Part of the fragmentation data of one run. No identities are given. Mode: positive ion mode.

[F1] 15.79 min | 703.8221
m/z | intensity
---: | ---:
262.933 | 77
284.976 | 80
328.053 | 47
337.272 | 62
418.949 | 579
419.401 | 69
424.112 | 143
425.209 | 66
525.209 | 73
539.334 | 48
552.366 | 47
569.287 | 999
570.229 | 91
623.279 | 153
623.383 | 56
635.366 | 213
644.616 | 111
666.459 | 46
684.491 | 90
685.428 | 46
686.461 | 128
687.303 | 57

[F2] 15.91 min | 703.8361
m/z | intensity
---: | ---:
278.928 | 171
295.022 | 303
322.366 | 538
347.803 | 184
353.023 | 289
364.897 | 663
419.054 | 311
427.022 | 216
458.960 | 219
481.085 | 182
510.241 | 445
569.319 | 999
570.147 | 173
620.554 | 230
622.350 | 225
631.209 | 230
643.522 | 203
659.364 | 273
668.461 | 213
669.370 | 256
684.492 | 270
685.303 | 174

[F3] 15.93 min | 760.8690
m/z | intensity
---: | ---:
235.983 | 199
393.022 | 13
438.227 | 12
480.184 | 705
482.222 | 999
498.206 | 230
500.258 | 428
621.279 | 15
671.406 | 137
672.464 | 189
673.452 | 58
680.028 | 14
680.213 | 14
680.900 | 10
681.320 | 223
681.733 | 19
682.025 | 12
682.344 | 79
685.441 | 21
700.552 | 16
719.374 | 14
758.634 | 30

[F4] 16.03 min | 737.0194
m/z | intensity
---: | ---:
236.023 | 205
237.048 | 13
369.159 | 21
393.044 | 12
412.236 | 27
436.248 | 10
454.157 | 14
456.188 | 999
457.183 | 277
458.130 | 49
474.204 | 515
475.132 | 88
475.307 | 21
476.221 | 35
480.185 | 520
481.192 | 156
482.200 | 33
498.216 | 176
499.177 | 48
500.272 | 16
734.426 | 11
735.487 | 17

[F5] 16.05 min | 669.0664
m/z | intensity
---: | ---:
203.865 | 81
242.991 | 92
272.946 | 404
273.803 | 116
274.017 | 82
305.025 | 999
306.053 | 599
412.128 | 173
435.084 | 87
456.048 | 110
469.361 | 83
487.361 | 79
513.153 | 88
527.147 | 137
586.811 | 123
587.653 | 93
623.387 | 170
625.450 | 225
649.471 | 100
651.391 | 489
652.376 | 266
653.387 | 250

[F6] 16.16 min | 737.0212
m/z | intensity
---: | ---:
236.013 | 181
236.951 | 11
327.004 | 58
412.099 | 11
436.122 | 11
454.258 | 16
456.183 | 999
457.169 | 247
458.144 | 35
474.206 | 499
475.244 | 127
476.107 | 11
480.178 | 531
481.144 | 211
482.169 | 47
498.202 | 178
499.300 | 48

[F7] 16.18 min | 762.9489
m/z | intensity
---: | ---:
236.008 | 219
237.015 | 22
395.156 | 17
436.193 | 25
438.209 | 17
480.210 | 633
481.237 | 215
482.218 | 999
483.208 | 348
484.245 | 65
498.207 | 267
499.245 | 60
500.232 | 518
501.304 | 119
502.205 | 24
565.147 | 14
621.274 | 12
622.438 | 18
673.486 | 16
674.487 | 35
682.390 | 14
719.252 | 18

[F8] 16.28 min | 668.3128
m/z | intensity
---: | ---:
283.178 | 28
304.959 | 25
329.053 | 20
353.053 | 31
402.961 | 25
413.959 | 22
462.898 | 17
474.249 | 36
489.303 | 20
491.022 | 39
513.115 | 18
530.375 | 55
536.335 | 28
585.749 | 35
586.304 | 211
587.334 | 999
588.295 | 127
608.586 | 27
634.303 | 21
649.616 | 29
650.365 | 20
651.370 | 93

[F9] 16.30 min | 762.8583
m/z | intensity
---: | ---:
236.021 | 177
435.053 | 39
478.171 | 51
480.177 | 670
481.126 | 123
482.191 | 999
483.200 | 312
484.162 | 102
485.405 | 44
498.190 | 239
499.226 | 113
500.181 | 351
500.375 | 45
501.363 | 106
502.188 | 45
589.397 | 45
621.395 | 81
643.446 | 39
674.472 | 42
682.351 | 43
716.325 | 55
719.277 | 70

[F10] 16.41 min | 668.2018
m/z | intensity
---: | ---:
258.021 | 192
273.866 | 178
287.022 | 182
306.147 | 219
312.211 | 187
319.053 | 219
397.147 | 213
419.024 | 304
426.960 | 250
511.115 | 136
526.189 | 325
557.209 | 422
582.191 | 138
586.196 | 360
587.257 | 886
588.303 | 270
599.317 | 281
609.365 | 144
623.640 | 999
624.584 | 134
650.521 | 158
666.429 | 157

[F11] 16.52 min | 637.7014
m/z | intensity
---: | ---:
305.053 | 201
306.054 | 113
310.990 | 121
321.052 | 117
324.143 | 56
333.896 | 169
367.020 | 68
380.168 | 168
385.022 | 344
401.052 | 134
410.928 | 240
411.171 | 203
457.164 | 999
458.208 | 635
467.229 | 455
483.147 | 241
495.053 | 470
501.260 | 97
553.317 | 143
555.053 | 343
600.677 | 105
620.057 | 168

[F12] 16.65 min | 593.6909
m/z | intensity
---: | ---:
170.959 | 333
198.866 | 703
223.022 | 606
270.833 | 206
283.105 | 49
307.990 | 317
313.053 | 265
337.085 | 48
339.133 | 771
357.260 | 38
390.177 | 205
427.240 | 294
428.086 | 999
467.022 | 306
475.866 | 215
476.273 | 444
490.835 | 626
512.303 | 454
520.430 | 230
548.148 | 309
555.312 | 349
576.272 | 474

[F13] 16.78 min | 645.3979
m/z | intensity
---: | ---:
216.897 | 64
283.116 | 135
290.959 | 81
308.975 | 167
316.835 | 59
380.085 | 76
433.014 | 90
439.053 | 71
459.025 | 60
527.236 | 999
561.993 | 72
563.018 | 105
563.235 | 77
563.437 | 237
564.088 | 151
565.293 | 325
566.209 | 67
567.261 | 78
578.523 | 66
625.272 | 62
626.616 | 66
629.303 | 77

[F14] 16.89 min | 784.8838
m/z | intensity
---: | ---:
442.143 | 313
489.085 | 341
501.170 | 862
501.367 | 319
507.335 | 326
520.133 | 344
527.206 | 999
529.289 | 769
530.150 | 510
601.403 | 833
602.415 | 581
603.303 | 320
642.498 | 345
657.415 | 481
669.123 | 360
697.407 | 550
697.639 | 317
760.272 | 335
779.332 | 687
780.401 | 549
781.430 | 490
782.835 | 386

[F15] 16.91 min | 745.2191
m/z | intensity
---: | ---:
342.116 | 24
354.949 | 114
444.084 | 26
449.335 | 28
461.022 | 30
463.127 | 999
464.125 | 127
489.189 | 114
506.085 | 23
561.286 | 35
600.240 | 24
604.491 | 22
661.054 | 24
661.557 | 32
662.359 | 27
663.238 | 54
664.344 | 217
666.366 | 26
669.495 | 25
697.416 | 25
727.688 | 38
743.341 | 32

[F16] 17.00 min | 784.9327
m/z | intensity
---: | ---:
501.125 | 630
502.062 | 440
502.263 | 368
504.180 | 201
505.199 | 166
523.082 | 179
527.204 | 509
529.337 | 650
601.442 | 204
602.429 | 203
621.313 | 183
629.617 | 151
651.430 | 192
656.516 | 326
682.397 | 150
721.366 | 337
766.709 | 198
779.303 | 370
779.467 | 206
780.333 | 999
780.625 | 252
781.678 | 210

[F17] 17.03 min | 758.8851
m/z | intensity
---: | ---:
419.147 | 141
478.118 | 126
480.110 | 152
496.046 | 190
501.142 | 464
502.153 | 127
520.221 | 126
573.401 | 140
574.379 | 115
578.191 | 157
617.283 | 137
633.326 | 999
634.361 | 617
635.303 | 313
675.266 | 101
675.999 | 101
677.078 | 124
677.402 | 280
679.518 | 135
722.473 | 111
739.514 | 509
740.493 | 251

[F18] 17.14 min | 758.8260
m/z | intensity
---: | ---:
382.856 | 131
419.692 | 168
433.115 | 127
483.178 | 153
496.315 | 261
501.188 | 306
502.156 | 425
503.292 | 123
529.303 | 320
578.366 | 180
617.353 | 189
633.374 | 999
634.275 | 480
634.611 | 246
673.524 | 188
675.273 | 258
677.506 | 423
678.369 | 373
713.428 | 127
739.500 | 669
739.869 | 122
740.836 | 137

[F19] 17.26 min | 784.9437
m/z | intensity
---: | ---:
336.798 | 145
436.977 | 159
481.178 | 85
502.318 | 175
503.207 | 180
504.229 | 416
520.196 | 248
522.209 | 353
523.303 | 86
527.219 | 157
528.241 | 80
601.510 | 115
644.471 | 363
647.273 | 73
724.397 | 156
763.709 | 144
764.570 | 123
765.663 | 288
779.188 | 271
779.475 | 312
780.370 | 999
781.330 | 145

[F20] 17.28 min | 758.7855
m/z | intensity
---: | ---:
312.991 | 455
331.897 | 313
373.991 | 310
480.303 | 346
496.116 | 270
501.130 | 460
573.461 | 276
575.490 | 401
577.398 | 653
580.617 | 517
617.236 | 769
618.617 | 793
633.415 | 999
645.867 | 792
670.396 | 277
677.460 | 458
678.365 | 299
729.522 | 606
739.365 | 412
739.600 | 270
741.399 | 352
742.398 | 542

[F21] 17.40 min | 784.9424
m/z | intensity
---: | ---:
395.022 | 472
397.146 | 241
500.719 | 568
502.147 | 999
504.161 | 317
505.179 | 396
527.147 | 246
529.210 | 310
529.468 | 195
531.210 | 703
549.022 | 189
599.491 | 253
601.490 | 734
665.491 | 257
699.119 | 481
699.557 | 173
722.584 | 471
747.522 | 614
757.522 | 560
766.627 | 992
768.491 | 373
780.372 | 239

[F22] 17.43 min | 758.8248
m/z | intensity
---: | ---:
260.897 | 409
335.146 | 265
418.711 | 129
446.084 | 262
467.775 | 504
498.301 | 160
501.303 | 685
502.024 | 579
503.428 | 438
577.428 | 340
589.459 | 326
595.522 | 646
603.615 | 217
697.334 | 295
711.554 | 194
715.554 | 243
716.414 | 448
721.524 | 163
739.506 | 999
740.368 | 488
740.619 | 932
741.459 | 317

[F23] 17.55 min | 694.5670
m/z | intensity
---: | ---:
211.774 | 107
253.929 | 155
310.002 | 195
332.007 | 88
334.959 | 84
335.984 | 525
336.973 | 90
354.007 | 121
368.241 | 95
388.273 | 74
393.022 | 64
402.279 | 117
405.178 | 79
408.022 | 66
410.016 | 999
411.111 | 129
426.275 | 127
430.060 | 759
430.958 | 196
583.335 | 60
595.433 | 107
651.553 | 82

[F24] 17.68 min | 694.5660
m/z | intensity
---: | ---:
197.897 | 103
224.862 | 118
226.053 | 97
308.834 | 66
309.884 | 133
331.835 | 67
335.220 | 93
336.044 | 295
336.805 | 95
337.212 | 122
354.178 | 99
358.156 | 117
383.991 | 88
409.172 | 67
409.928 | 999
410.938 | 66
420.027 | 150
429.930 | 252
430.928 | 139
463.661 | 89
575.334 | 82
648.397 | 80

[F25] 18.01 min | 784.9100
m/z | intensity
---: | ---:
503.424 | 127
594.897 | 636
613.271 | 699
697.272 | 134
703.739 | 207
723.251 | 210
726.022 | 999
758.897 | 463
766.495 | 54

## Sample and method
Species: Fungi
Instrument: amaZon X
Preparation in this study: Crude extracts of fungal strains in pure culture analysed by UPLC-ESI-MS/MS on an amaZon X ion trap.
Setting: root endosphere isolate
Method: UPLC-ESI-MS/MS, amaZon X
Material: crude extract of pure fungal culture
Title: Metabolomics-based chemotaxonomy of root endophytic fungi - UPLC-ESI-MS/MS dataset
